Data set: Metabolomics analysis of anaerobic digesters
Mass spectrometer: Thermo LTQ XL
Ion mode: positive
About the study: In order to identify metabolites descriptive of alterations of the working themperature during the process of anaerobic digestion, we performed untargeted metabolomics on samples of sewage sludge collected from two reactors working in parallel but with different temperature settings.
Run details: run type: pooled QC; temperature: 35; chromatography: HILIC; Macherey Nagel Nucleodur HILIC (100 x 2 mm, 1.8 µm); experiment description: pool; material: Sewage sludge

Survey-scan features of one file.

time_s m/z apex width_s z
509 164.120 9.1e3 9 -
510 288.117 1.4e4 17 -
510 512.378 1.1e4 12 -
510 132.101 9.0e3 13 -
510 510.243 8.4e3 10 -
511 140.001 1.3e5 39 -
511 475.298 2.0e4 19 -
511 293.128 1.2e4 36 -
511 200.139 1.1e4 22 -
511 263.178 1.0e4 19 -
511 467.803 9.2e3 5 -
512 350.068 5.5e4 56 -
512 164.106 3.3e4 17 -
512 286.120 1.8e4 25 -
512 485.763 1.5e4 16 -
512 123.094 1.4e4 7 -
512 330.264 1.0e4 11 -
512 286.099 9.0e3 7 -
513 521.791 2.0e4 13 -
513 286.107 1.5e4 17 -
513 314.280 1.3e4 7 -
513 359.229 1.1e4 15 -
515 140.001 1.6e5 5 1
515 511.327 3.3e4 21 2
515 60.057 1.5e4 6 -
515 98.975 9.4e3 21 -
516 333.042 8.8e4 38 -
516 302.207 3.1e4 12 -
516 205.097 2.3e4 12 -
516 155.087 2.1e4 21 -
516 370.998 2.1e4 20 -
516 336.192 1.0e4 7 -
517 117.113 2.2e5 9 -
517 268.103 1.4e4 19 -
517 532.256 1.2e4 8 -
517 566.870 9.8e3 8 -
517 534.392 9.1e3 7 -
517 153.090 8.8e4 23 -
518 81.988 2.5e4 17 -
518 81.044 9.3e3 22 -
519 60.044 3.5e5 8 -
519 332.218 2.2e4 29 -
519 522.293 1.3e4 20 -
519 568.332 9.1e3 19 -
520 533.339 3.6e4 10 2
520 268.097 2.4e4 4 -
520 130.097 1.2e4 12 -
520 300.131 1.1e4 29 -
520 334.045 9.1e3 24 -
520 229.154 8.2e3 12 -
521 316.223 3.0e4 14 -
521 554.269 1.5e4 14 -
521 488.306 1.1e4 12 -
521 508.277 9.7e3 11 -
522 101.071 1.6e5 20 -
522 543.804 2.3e4 10 2
522 253.085 1.6e4 69 -
522 320.258 1.3e4 8 -
522 611.354 1.2e4 11 -
522 120.080 1.1e4 14 -
522 391.284 1.0e4 17 -
523 165.109 6.4e4 4 -
523 497.311 2.3e4 16 2
523 555.855 1.4e4 13 -
524 565.818 2.4e4 13 -
524 499.373 1.0e4 20 -
525 166.086 2.0e5 13 1
525 235.074 5.6e4 42 -
525 207.159 8.5e3 23 -
526 217.154 6.0e4 6 -
526 555.352 3.6e4 12 -
526 120.966 1.6e4 8 -
526 348.290 1.5e4 9 -
526 499.384 1.0e4 11 -
526 378.321 1.0e4 8 -
526 318.202 2.1e4 10 -
526 286.106 1.9e4 12 -
526 124.095 1.6e4 16 -
527 130.108 1.5e4 9 -
527 123.090 8.6e3 22 -
528 164.116 1.1e4 15 -
528 124.087 9.5e3 22 -
529 287.117 1.3e5 43 1
530 60.044 3.8e5 9 -
530 519.323 2.4e4 9 -
530 555.354 2.2e4 7 -
530 507.776 1.7e4 13 -
530 411.322 1.1e4 7 -
530 123.094 8.8e3 5 -
530 155.154 8.3e3 16 -
531 181.028 2.3e5 73 1
531 587.830 2.2e4 13 2
531 566.319 2.1e4 9 -
531 373.244 1.9e4 14 -
531 529.788 1.4e4 8 2
531 153.032 1.3e4 25 -
531 143.048 1.2e4 33 -
532 541.337 1.7e4 20 2
533 577.365 2.7e4 13 2
533 576.783 1.1e4 10 -
533 199.180 9.3e3 30 -
534 140.001 2.6e5 17 -
534 74.096 1.0e5 80 -
534 126.021 3.0e4 22 -
534 325.072 1.7e4 18 -
535 165.109 7.3e4 23 -
535 81.988 3.4e4 22 -
535 114.091 1.5e4 31 -
535 237.123 1.5e4 5 -
535 289.113 9.1e3 17 -
535 98.975 8.5e3 17 -
536 60.044 3.2e5 6 -
536 132.101 2.8e5 3 -
536 302.207 3.3e4 19 -
536 435.250 1.5e4 8 -
536 253.118 9.1e3 15 -
536 158.985 9.0e3 23 -
537 288.191 1.4e4 8 -
537 620.810 9.5e3 16 -
537 406.202 9.3e3 44 -
538 268.097 2.3e4 17 -
538 268.103 1.8e4 32 -
538 551.801 1.4e4 7 -
538 598.295 1.2e4 20 2
539 60.044 3.1e5 9 -
539 192.141 4.3e4 55 -
539 599.378 3.1e4 5 2
539 126.021 2.2e4 16 -
539 609.844 1.9e4 18 -
539 273.030 1.3e4 19 -
540 632.359 1.2e4 24 -
541 120.966 2.2e4 5 -
541 642.823 1.2e4 13 -
541 480.280 1.1e4 21 -
541 183.047 8.5e3 8 -
542 123.091 4.2e5 7 -
542 620.308 1.7e4 18 -
542 141.005 1.1e4 10 -
543 112.895 3.8e4 16 -
543 563.350 1.6e4 12 2
543 573.815 1.2e4 9 -
543 243.287 1.1e4 25 -
544 233.149 8.0e4 13 1
544 288.119 1.2e4 8 -
544 81.044 1.1e4 36 -
544 359.228 1.3e4 20 -
544 499.373 1.2e4 37 -
544 391.285 1.0e4 9 -
545 621.392 1.9e4 18 2
545 162.148 1.3e4 8 -
546 269.099 8.4e3 11 -
547 60.044 3.3e5 4 -
547 278.955 1.1e4 22 -
547 213.934 1.1e4 40 -
547 286.104 1.0e4 4 -
547 654.373 9.8e3 15 -
547 66.149 8.7e3 19 -
548 455.347 1.8e4 82 -
548 631.858 1.6e4 12 -
548 124.095 1.3e4 55 -
548 595.828 1.2e4 13 2
548 164.118 1.1e4 16 -
548 247.166 9.5e3 23 -
548 254.157 9.1e3 15 -
549 60.057 1.6e4 25 -
549 384.083 1.3e4 10 -
549 289.112 1.2e4 10 -
549 364.091 1.0e4 17 -
550 80.993 8.4e3 5 -
550 202.027 8.3e3 5 -
551 140.001 2.5e5 17 -
551 653.870 1.4e4 22 -
551 642.322 1.3e4 19 -
552 86.096 4.0e4 25 -
552 286.106 2.1e4 27 -
552 503.333 1.2e4 7 -
552 291.083 9.4e3 13 -
552 60.044 3.7e5 6 -
552 178.125 2.4e4 30 -
553 335.110 2.3e4 11 -
553 206.046 1.4e4 12 -
553 664.334 1.0e4 17 -
553 237.090 9.4e3 13 -
554 203.139 1.2e5 11 1
554 256.964 1.9e4 28 -
554 643.406 1.8e4 14 2
554 392.316 1.3e4 9 -
555 140.001 2.3e5 8 1
555 297.991 2.4e4 42 -
555 179.035 1.2e4 25 -
555 83.060 9.9e3 30 -
556 607.377 1.2e4 13 -
557 676.385 1.1e4 13 -
558 112.896 2.4e4 25 -
558 321.131 8.4e3 34 -
559 60.044 3.5e5 11 -
559 79.988 1.6e4 4 -
559 335.110 1.5e4 13 -
559 200.019 1.1e4 8 -
559 304.186 9.4e3 25 -
559 222.005 8.4e3 14 -
560 182.081 3.7e4 16 -
560 240.999 1.0e4 13 -
560 184.045 8.2e3 13 -
561 132.101 4.1e5 9 -
561 60.057 1.8e4 6 -
561 200.027 1.1e4 12 -
561 104.107 1.3e4 8 -
561 270.093 8.7e3 10 -
562 183.047 1.3e4 11 -
562 686.849 9.1e3 7 -
562 269.100 8.6e3 12 -
562 568.331 8.5e3 30 -
563 165.109 7.1e4 6 -
563 179.048 3.3e4 20 -
563 268.097 2.2e4 23 -
563 288.116 1.9e4 24 -
563 98.975 1.7e4 11 -
563 665.419 1.5e4 15 -
563 359.229 1.3e4 24 -
563 114.893 1.0e4 41 -
563 336.253 1.0e4 8 -
564 140.001 2.4e5 10 -
564 158.996 1.1e5 47 -
564 639.855 1.3e4 8 -
565 324.062 8.9e3 18 -
565 217.004 8.8e3 18 -
566 60.044 3.3e5 3 -
566 297.991 2.5e4 35 -
566 379.136 2.4e4 13 -
566 316.985 2.2e4 40 -
566 675.883 1.3e4 12 -
566 708.361 1.2e4 19 -
567 218.033 5.0e4 58 -
567 286.107 2.1e4 7 -
567 86.096 1.6e4 13 -
567 266.157 1.4e4 51 -
567 237.090 1.1e4 17 -
567 277.104 1.0e4 19 -
568 170.128 8.2e4 32 -
568 260.044 2.3e4 53 -
568 324.061 9.3e3 16 -
569 136.940 4.0e5 8 -
569 287.036 4.5e4 17 -
569 150.058 3.4e4 17 -
569 286.106 2.8e4 18 -
569 330.042 2.2e4 15 -
569 198.950 1.1e4 10 -
569 246.145 1.1e4 18 -
569 234.917 1.0e4 34 -
570 138.938 2.9e4 53 -
570 567.328 2.5e4 10 -
570 687.432 1.7e4 11 2
570 204.016 1.4e4 30 -
570 320.182 1.2e4 12 -
570 345.213 1.1e4 14 -
570 60.349 9.0e3 71 -
570 200.018 8.2e3 10 -
570 165.109 8.6e4 5 -
570 81.988 5.4e4 45 -
570 180.978 2.0e4 19 -
570 288.117 1.8e4 38 -
570 480.279 1.3e4 21 -
570 177.142 1.0e4 28 -
571 136.940 3.8e5 4 -
571 199.039 3.7e4 67 -
571 384.082 2.7e4 35 -
571 304.063 1.2e4 21 -
571 324.993 1.1e4 15 -
571 651.904 8.8e3 7 -
572 196.952 1.3e5 56 -
572 294.929 2.9e4 38 -
572 348.053 2.0e4 25 -
572 237.979 1.3e4 17 -
572 315.031 1.3e4 15 -
572 220.021 8.2e3 35 -
573 120.966 4.3e4 47 -
573 286.100 1.5e4 13 -
573 200.027 1.1e4 23 -
573 730.376 9.3e3 15 -
574 219.134 6.2e4 15 -
574 523.302 3.3e4 42 -
574 423.162 1.8e4 14 -
574 435.250 1.8e4 31 -
574 309.098 9.6e3 19 -
574 334.073 9.6e3 29 -
574 362.025 9.2e3 21 -
575 325.073 5.7e4 29 -
575 286.106 3.4e4 7 -
575 289.113 1.4e4 12 -
575 183.047 1.2e4 16 -
575 719.910 1.2e4 20 -
575 370.295 1.1e4 17 -
576 165.109 1.0e5 4 -
576 479.276 3.0e4 36 -
576 98.975 1.8e4 19 -
576 354.941 1.8e4 21 -
576 709.445 1.4e4 17 -
576 697.898 1.1e4 8 2
577 326.067 5.4e4 13 -
577 430.302 3.8e4 9 -
577 256.973 3.6e4 36 -
577 398.002 1.5e4 47 -
577 104.107 1.2e4 14 -
577 158.987 9.4e3 9 -
578 145.108 2.9e4 9 -
578 364.284 2.5e4 7 -
578 524.305 1.1e4 37 -
578 140.001 1.7e5 19 -
578 74.096 1.4e5 33 -
578 325.072 4.8e4 4 -
578 80.993 1.5e4 15 -
578 220.075 1.1e4 14 -
578 151.096 8.7e3 30 -
579 268.097 3.1e4 22 -
579 83.060 1.2e4 14 -
579 324.062 9.4e3 12 -
579 399.999 8.3e3 18 -
580 223.074 1.2e4 20 -
580 286.097 1.1e4 17 -
581 165.109 1.3e5 5 -
581 219.017 1.0e5 53 -
581 467.188 1.6e4 14 -
581 241.049 1.3e4 64 -
581 77.071 1.1e4 26 -
582 203.139 9.8e4 14 -
582 201.026 3.9e4 61 1
582 158.012 3.6e4 56 -
582 212.086 2.4e4 24 -
582 411.322 8.2e3 9 -
583 286.105 2.0e4 14 -
583 240.999 1.0e4 27 -
584 511.214 1.4e4 16 -
586 81.988 4.5e4 14 -
586 178.125 3.4e4 36 -
586 189.123 3.8e4 14 -
586 268.103 3.0e4 14 -
586 274.176 1.5e4 21 -
586 158.984 1.5e4 7 -
587 325.073 6.3e4 10 -
587 316.063 4.5e4 12 -
587 260.160 3.4e4 14 -
587 333.061 2.6e4 13 -
587 164.080 1.1e4 21 -
587 200.019 9.6e3 15 -
587 286.183 8.5e3 10 -
587 333.089 8.4e3 7 -
588 88.075 1.0e5 51 -
589 60.044 3.9e5 8 -
589 165.109 1.7e5 13 -
589 64.015 1.6e5 55 -
589 192.141 8.4e4 55 -
589 326.068 4.3e4 16 -
589 343.003 2.9e4 15 -
589 72.080 2.3e4 8 -
589 334.054 2.1e4 20 -
589 555.241 1.1e4 7 -
590 332.058 3.4e5 14 -
590 308.096 8.8e4 32 -
590 322.074 8.1e4 14 -
590 349.084 4.1e4 13 -
590 299.036 1.8e4 11 -
590 146.093 1.6e4 15 -
590 150.094 1.5e4 18 -
590 164.140 1.1e4 19 -
590 198.950 9.4e3 12 -
591 60.044 3.6e5 4 -
591 305.047 1.2e5 17 1
591 370.014 3.4e4 15 -
591 288.118 2.4e4 18 -
591 205.118 1.2e4 12 -
591 508.325 1.1e4 15 -
591 480.280 9.4e3 10 -
591 276.155 8.4e3 7 -
592 166.114 8.7e3 7 -
593 325.073 5.7e4 8 -
593 164.116 2.0e4 18 -
593 156.042 2.0e4 9 -
593 611.354 1.5e4 64 -
593 656.470 1.2e4 7 -
593 398.002 1.1e4 4 -
595 120.966 2.2e4 7 -
595 307.043 1.4e4 18 -
595 123.091 2.1e5 5 -
595 224.070 3.8e4 14 -
595 609.176 2.3e4 13 -
595 158.012 2.3e4 15 -
595 289.113 2.0e4 13 -
595 246.145 1.5e4 28 -
595 309.099 8.9e3 15 -
596 247.058 2.9e4 5 -
596 165.107 1.7e4 6 -
597 263.178 9.9e4 4 -
597 281.189 8.4e4 4 -
597 164.113 7.9e4 8 -
597 449.216 5.4e4 4 -
597 286.107 3.8e4 21 -
597 202.155 2.1e4 4 -
597 164.171 1.4e4 7 -
597 164.119 1.4e4 11 -
